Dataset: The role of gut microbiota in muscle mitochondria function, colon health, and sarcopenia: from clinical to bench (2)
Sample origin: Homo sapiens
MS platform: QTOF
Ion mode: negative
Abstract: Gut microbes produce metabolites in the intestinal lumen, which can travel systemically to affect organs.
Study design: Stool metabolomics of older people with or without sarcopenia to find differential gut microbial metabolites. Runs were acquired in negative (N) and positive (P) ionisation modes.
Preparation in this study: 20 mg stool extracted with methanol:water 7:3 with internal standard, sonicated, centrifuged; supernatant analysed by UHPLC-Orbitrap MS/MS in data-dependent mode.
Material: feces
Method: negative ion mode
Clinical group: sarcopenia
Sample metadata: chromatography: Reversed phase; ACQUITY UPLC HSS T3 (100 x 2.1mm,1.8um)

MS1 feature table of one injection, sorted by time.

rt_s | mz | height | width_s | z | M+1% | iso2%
590 | 236.816 | 3.7e2 | 4 | - | - | -
590 | 249.963 | 3.6e2 | 2 | - | - | -
590 | 97.931 | 7.6e2 | 26 | - | - | -
591 | 599.523 | 6.8e2 | 3 | - | - | -
591 | 484.160 | 6.6e2 | 2 | - | - | -
591 | 439.175 | 5.9e2 | 5 | - | - | -
591 | 462.096 | 5.9e2 | 5 | - | - | -
591 | 162.914 | 4.2e2 | 5 | - | - | -
591 | 460.099 | 4.7e2 | 4 | - | - | -
592 | 357.216 | 9.3e2 | 6 | - | - | -
592 | 113.926 | 4.2e2 | 2 | - | - | -
592 | 299.906 | 2.5e2 | 3 | - | - | -
593 | 435.232 | 3.4e2 | 2 | - | - | -
594 | 381.261 | 1.1e3 | 4 | - | - | -
594 | 256.845 | 3.0e2 | 7 | - | - | -
595 | 101.002 | 4.0e2 | 9 | - | - | -
596 | 249.963 | 2.8e2 | 6 | - | - | -
597 | 59.015 | 9.2e2 | 4 | - | - | -
597 | 411.274 | 5.3e2 | 3 | - | - | -
598 | 227.201 | 5.9e2 | 10 | - | - | -
598 | 213.186 | 1.3e3 | 4 | - | - | -
599 | 141.017 | 4.1e2 | 10 | - | - | -
601 | 225.185 | 4.8e2 | 2 | - | - | -
603 | 271.227 | 1.1e3 | 3 | - | - | -
603 | 786.838 | 2.6e2 | 3 | - | - | -
603 | 265.147 | 7.7e2 | 7 | - | - | -
604 | 379.245 | 9.2e2 | 5 | - | - | -
604 | 174.967 | 3.0e2 | 8 | - | - | -
605 | 255.790 | 7.9e2 | 15 | - | - | -
605 | 437.160 | 2.7e2 | 2 | - | - | -
606 | 155.865 | 1.3e3 | 5 | - | - | -
606 | 595.492 | 5.5e2 | 2 | - | - | -
606 | 355.201 | 5.2e2 | 4 | - | - | -
606 | 617.473 | 4.7e2 | 3 | - | - | -
606 | 397.167 | 4.4e2 | 3 | - | - | -
606 | 101.925 | 3.6e2 | 19 | - | - | -
606 | 433.216 | 3.1e2 | 3 | - | - | -
607 | 253.793 | 1.3e3 | 9 | - | - | -
609 | 307.203 | 6.2e2 | 3 | - | - | -
609 | 249.962 | 2.8e2 | 7 | - | - | -
